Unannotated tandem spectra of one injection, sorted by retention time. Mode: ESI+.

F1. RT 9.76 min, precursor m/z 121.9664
{121.9644, 100}
{80.0471, 9}

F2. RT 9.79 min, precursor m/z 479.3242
{479.3221, 100}
{98.9831, 19}
{124.9379, 11}
{311.1301, 7}
{282.2825, 6}
{142.9495, 3}
{171.0812, 2}
{436.2634, 2}
{101.0705, 2}
{167.0672, 2}
{365.3449, 2}
{245.1068, 2}
{254.0509, 2}
{283.1752, 2}

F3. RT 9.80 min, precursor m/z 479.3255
{479.3229, 100}
{124.9371, 11}
{98.9842, 11}
{311.1359, 8}
{435.3671, 8}
{465.3763, 6}
{432.3453, 5}
{431.3565, 5}
{190.0205, 4}
{163.0943, 4}
{431.2827, 4}
{311.2914, 3}
{413.4984, 3}
{336.9827, 3}

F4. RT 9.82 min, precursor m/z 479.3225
{479.3229, 100}
{311.1371, 22}
{98.9831, 19}
{435.3643, 8}
{477.3982, 7}
{371.1746, 6}
{154.0006, 6}
{221.1128, 6}
{219.1311, 6}
{368.9300, 5}
{297.2713, 5}
{142.9485, 5}
{101.0721, 5}
{194.1203, 5}

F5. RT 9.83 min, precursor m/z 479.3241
{479.3243, 100}
{124.9361, 10}
{98.9824, 10}
{311.1366, 8}
{111.1210, 5}
{226.2568, 4}
{476.4055, 4}
{209.1142, 4}
{116.9937, 3}
{100.9874, 3}
{376.2888, 3}
{414.4192, 3}
{477.3333, 3}
{149.1346, 3}

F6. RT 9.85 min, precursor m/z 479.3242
{479.3232, 100}
{98.9856, 23}
{311.1415, 11}
{477.3140, 5}
{476.2473, 5}
{124.9336, 3}
{309.0701, 3}
{187.1514, 3}
{108.9498, 3}
{90.9746, 3}
{116.9960, 3}
{159.1169, 3}
{183.1366, 3}
{106.9579, 3}

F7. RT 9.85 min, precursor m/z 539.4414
{539.4436, 100}
{264.2734, 48}
{479.3312, 32}
{537.2388, 31}
{299.3058, 21}
{282.2851, 19}
{284.2906, 15}
{80.9453, 15}
{275.1126, 13}
{281.2955, 12}
{252.8843, 11}
{480.3248, 11}
{537.5276, 11}
{520.5070, 10}

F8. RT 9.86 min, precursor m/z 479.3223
{479.3235, 100}
{98.9847, 22}
{124.9357, 9}
{439.0114, 6}
{282.2781, 4}
{90.9817, 3}
{359.2231, 3}
{243.9462, 3}
{133.0833, 3}
{431.3643, 3}
{435.3723, 3}
{462.3734, 3}
{309.2626, 2}
{433.3596, 2}

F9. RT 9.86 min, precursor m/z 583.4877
{583.4889, 100}
{581.4116, 20}
{581.8091, 18}
{559.3656, 17}
{581.4893, 14}
{273.1612, 14}
{517.3644, 11}
{287.9981, 10}
{580.5445, 9}
{581.2893, 9}
{537.5250, 9}
{290.9257, 9}
{283.2820, 8}
{350.7816, 8}

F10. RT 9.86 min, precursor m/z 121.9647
{121.9661, 100}
{82.9363, 3}

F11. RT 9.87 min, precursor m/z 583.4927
{583.4893, 100}
{581.2875, 18}
{581.4805, 13}
{515.3119, 10}
{282.2757, 8}
{111.0964, 7}
{281.3074, 7}
{429.2795, 6}
{435.3734, 6}
{544.9357, 6}
{267.1799, 6}
{270.9786, 6}
{183.1184, 5}
{81.0285, 5}

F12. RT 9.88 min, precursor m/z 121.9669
{121.9652, 100}
{107.0574, 7}

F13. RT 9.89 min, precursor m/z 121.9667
{121.9655, 100}
{97.0708, 2}
{111.0558, 2}

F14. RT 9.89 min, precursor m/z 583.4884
{583.4928, 100}
{581.4716, 6}
{87.0420, 4}
{282.2787, 2}
{164.0948, 2}
{273.1835, 2}
{284.1999, 2}
{399.2386, 2}
{131.0618, 2}
{547.4905, 2}
{372.2386, 2}
{90.9819, 2}
{299.3047, 2}
{564.5303, 2}

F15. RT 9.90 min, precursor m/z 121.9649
{121.9653, 100}
{122.0960, 10}
{121.0723, 4}

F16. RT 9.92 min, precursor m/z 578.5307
{575.4048, 100}
{311.3289, 75}
{561.5135, 67}
{576.3605, 66}
{369.3734, 54}
{85.1025, 42}
{81.0317, 30}
{305.0770, 29}
{372.3751, 28}
{576.4237, 28}
{254.2906, 27}
{258.1645, 27}
{297.1282, 26}
{312.3412, 24}

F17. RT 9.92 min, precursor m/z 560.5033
{560.5082, 100}
{124.0870, 29}
{126.0657, 26}
{515.3147, 21}
{558.5374, 21}
{82.9443, 19}
{557.3558, 18}
{552.8073, 17}
{557.5269, 14}
{206.1438, 14}
{132.9849, 14}
{169.1962, 14}
{546.5012, 14}
{178.0845, 13}

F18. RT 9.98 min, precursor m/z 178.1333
{119.0488, 100}
{149.1051, 90}
{137.0345, 48}
{91.0540, 46}
{135.0866, 43}
{136.1001, 36}
{136.0804, 33}

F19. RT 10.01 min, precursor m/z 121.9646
{121.9651, 100}
{122.0971, 19}
{121.0758, 6}
{122.0609, 5}

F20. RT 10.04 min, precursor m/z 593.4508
{593.4528, 100}
{311.2980, 20}
{590.3938, 20}
{590.4643, 14}
{558.5427, 13}
{265.2451, 13}
{312.3477, 12}
{186.1263, 10}
{590.8959, 10}
{521.5292, 10}
{115.0876, 9}
{256.8932, 9}
{383.0048, 8}
{213.9984, 8}

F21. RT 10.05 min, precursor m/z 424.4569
{424.4528, 100}
{90.9763, 15}
{258.8884, 9}
{218.9171, 8}
{270.0629, 8}
{130.1244, 7}
{355.2418, 7}
{281.1382, 7}
{109.0745, 7}
{127.1488, 7}
{313.1978, 7}
{356.1979, 7}
{112.0743, 6}
{188.9711, 6}

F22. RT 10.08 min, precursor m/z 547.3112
{479.3256, 100}
{547.3109, 36}
{545.3626, 22}
{480.3348, 13}
{264.2718, 10}
{367.7560, 7}
{214.0477, 7}
{529.4483, 7}
{145.0608, 6}
{216.1094, 6}
{263.2097, 6}
{431.2285, 6}
{165.0927, 6}
{184.8954, 6}

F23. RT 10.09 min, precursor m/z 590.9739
{588.3749, 100}
{588.5399, 77}
{589.3946, 77}
{311.2910, 66}
{587.5247, 57}
{264.2698, 57}
{587.5598, 51}
{572.5498, 41}
{265.2542, 36}
{226.9456, 35}
{588.8901, 30}
{588.9493, 28}
{590.9656, 26}
{521.8206, 25}

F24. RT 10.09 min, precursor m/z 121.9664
{121.9650, 100}
{80.9379, 9}

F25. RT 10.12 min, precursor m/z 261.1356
{90.9764, 100}
{118.9055, 42}
{126.0212, 42}
{202.1622, 32}
{214.1193, 32}
{124.0823, 31}
{241.2709, 30}
{124.9685, 28}
{259.0955, 25}

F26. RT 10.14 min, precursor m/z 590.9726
{587.5468, 100}
{588.5499, 56}
{589.4118, 53}
{264.2733, 49}
{253.2979, 30}
{90.9746, 25}
{125.0941, 24}
{326.2969, 22}
{582.4600, 22}
{587.4337, 22}
{191.1048, 20}
{233.0235, 20}
{588.8718, 20}
{196.0658, 19}

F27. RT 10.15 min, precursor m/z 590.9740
{587.5466, 100}
{588.5521, 94}
{589.3931, 81}
{589.3372, 60}
{573.5593, 43}
{308.2975, 42}
{311.2928, 41}
{588.3944, 38}
{312.3393, 35}
{562.0497, 31}
{253.2783, 30}
{292.2986, 30}
{97.1019, 26}
{218.9188, 26}

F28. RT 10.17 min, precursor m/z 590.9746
{587.5400, 100}
{588.5581, 85}
{589.3721, 63}
{264.2691, 59}
{81.0313, 58}
{253.2936, 54}
{311.3018, 45}
{589.3431, 45}
{588.8988, 44}
{233.0278, 42}
{572.5352, 41}
{574.5698, 41}
{589.4270, 35}
{327.3063, 34}

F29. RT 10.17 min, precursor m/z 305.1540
{305.1563, 100}
{170.0276, 15}
{91.0524, 13}
{303.1527, 10}
{212.2365, 9}
{233.1185, 6}
{186.7911, 5}
{247.0456, 4}
{168.0396, 4}
{213.2364, 4}
{164.0821, 4}
{190.0132, 4}
{217.0840, 4}
{301.2989, 4}

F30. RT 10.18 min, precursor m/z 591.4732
{588.5588, 100}
{589.3606, 77}
{591.4648, 63}
{264.2630, 47}
{589.5594, 47}
{312.3415, 44}
{308.2963, 40}
{195.2215, 33}
{311.2979, 32}
{218.9198, 31}
{265.2698, 30}
{582.4724, 30}
{588.8923, 29}
{382.3807, 28}

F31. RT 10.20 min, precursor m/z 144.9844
{121.9655, 100}
{144.9816, 41}
{131.9621, 18}
{123.9628, 2}

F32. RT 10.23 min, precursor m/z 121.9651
{121.9656, 100}
{107.4424, 6}
{80.0499, 3}

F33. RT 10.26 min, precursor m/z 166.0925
{124.0854, 100}
{123.0791, 15}
{125.0822, 11}
{83.0598, 9}
{126.0891, 6}
{81.0698, 4}

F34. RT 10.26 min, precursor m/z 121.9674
{121.9654, 100}
{92.9331, 3}

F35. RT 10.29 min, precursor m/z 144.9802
{121.9655, 100}
{144.9817, 26}
{131.9621, 21}
{123.9635, 2}
{122.9672, 2}

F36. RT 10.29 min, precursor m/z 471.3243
{471.3270, 100}
{259.0003, 15}
{402.9543, 14}
{301.1948, 12}
{469.3195, 11}
{300.8786, 10}
{423.3250, 10}
{405.9915, 9}
{349.1546, 9}
{124.0855, 9}
{426.4236, 9}
{453.3393, 9}
{147.0182, 8}
{441.1613, 8}

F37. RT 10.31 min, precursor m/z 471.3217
{187.0349, 100}
{189.1721, 98}
{469.0356, 90}
{408.2169, 81}
{215.0884, 76}
{469.3506, 74}
{468.1664, 69}
{205.0487, 64}
{410.3910, 64}
{468.4506, 62}
{207.9583, 59}
{301.0210, 59}
{343.2244, 57}
{428.2471, 57}

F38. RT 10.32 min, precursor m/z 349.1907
{148.0798, 100}
{139.9799, 79}
{322.9968, 76}
{240.9645, 71}
{347.3434, 71}
{347.1273, 64}
{121.0594, 57}
{344.2801, 55}
{345.8326, 52}
{168.9861, 50}
{238.1276, 50}
{193.0861, 48}
{206.0173, 48}
{347.1677, 48}

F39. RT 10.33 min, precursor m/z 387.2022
{387.1980, 100}
{385.2838, 21}
{385.2537, 17}
{85.0984, 7}
{150.0547, 6}
{342.2006, 5}
{80.9466, 5}
{158.9648, 5}
{225.1115, 5}
{82.9447, 4}
{338.3708, 4}
{341.1934, 4}
{385.2002, 4}
{368.3980, 4}

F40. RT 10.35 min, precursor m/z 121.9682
{121.9661, 100}
{122.0945, 8}
{121.0763, 6}
{122.0712, 6}

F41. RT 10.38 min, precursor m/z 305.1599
{305.1573, 100}
{190.0152, 10}
{170.0319, 9}
{302.1315, 8}
{91.0528, 8}
{213.2379, 6}
{261.1461, 5}
{189.9912, 5}
{148.0123, 5}
{168.0367, 4}
{264.2474, 4}
{212.2500, 4}
{264.8095, 4}
{138.9125, 4}

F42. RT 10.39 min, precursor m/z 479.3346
{479.3278, 100}
{311.1370, 20}
{98.9816, 10}
{124.9375, 8}
{477.2212, 6}
{179.1066, 6}
{140.0698, 5}
{95.0838, 5}
{312.1446, 5}
{330.8431, 5}
{167.0709, 4}
{277.0730, 4}
{151.1101, 4}
{127.0376, 4}

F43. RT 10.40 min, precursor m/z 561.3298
{559.3813, 100}
{561.3250, 100}
{559.5197, 57}
{558.4461, 9}
{224.0984, 6}
{95.0805, 6}
{385.7950, 6}
{125.0687, 6}
{264.2535, 6}
{558.3972, 6}
{546.4080, 5}
{239.9812, 5}
{310.3113, 5}
{490.9715, 5}

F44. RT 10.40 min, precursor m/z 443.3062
{399.2327, 100}
{90.9797, 64}
{441.3086, 59}
{378.8948, 56}
{441.2696, 50}
{87.0416, 47}
{139.0497, 47}
{168.0330, 39}
{190.0202, 33}
{81.0674, 31}
{400.2357, 31}
{398.8987, 30}
{441.3808, 28}
{382.1906, 27}

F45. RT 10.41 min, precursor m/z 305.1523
{305.1558, 100}
{91.0540, 31}
{212.2368, 16}
{170.0326, 14}
{190.0295, 11}
{303.1667, 9}
{169.0331, 8}
{158.9641, 7}
{258.0014, 7}
{303.1387, 7}
{190.1383, 6}
{290.0871, 6}
{155.9540, 6}

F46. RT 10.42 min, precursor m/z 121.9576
{103.9542, 100}
{107.0760, 85}

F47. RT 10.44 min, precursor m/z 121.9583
{103.9581, 100}
{80.9408, 77}

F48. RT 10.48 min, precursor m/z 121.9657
{121.9656, 100}
{82.0639, 6}
{107.0753, 5}
{83.0608, 3}
{80.9491, 3}

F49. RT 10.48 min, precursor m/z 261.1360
{261.1321, 100}
{132.9867, 6}
{97.1014, 5}
{87.9751, 5}
{146.0990, 5}
{158.9625, 4}
{259.2169, 4}
{194.9976, 3}
{247.2297, 3}
{133.0879, 3}

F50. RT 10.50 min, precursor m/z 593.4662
{311.3300, 100}
{369.3686, 94}
{81.0318, 77}
{591.4117, 69}
{283.2487, 58}
{536.0615, 43}
{343.2946, 42}
{586.0722, 41}
{311.2956, 40}
{487.3134, 38}
{511.2323, 38}
{590.0585, 38}
{113.1318, 37}
{308.2944, 37}

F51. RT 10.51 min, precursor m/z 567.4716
{567.4690, 100}
{282.2773, 33}
{310.3073, 32}
{226.9541, 26}
{565.2994, 21}
{565.4163, 20}
{530.5285, 15}
{284.2933, 15}
{564.5532, 15}
{565.5604, 14}
{524.9919, 12}
{349.1753, 12}
{91.9803, 11}
{264.2591, 11}

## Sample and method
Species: Homo sapiens
MS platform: maXis
Study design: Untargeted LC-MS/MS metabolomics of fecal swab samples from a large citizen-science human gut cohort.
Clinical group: unhealthy (not otherwise specified)
Material: feces
Extract: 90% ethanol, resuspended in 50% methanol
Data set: AmericanGut3K dataset
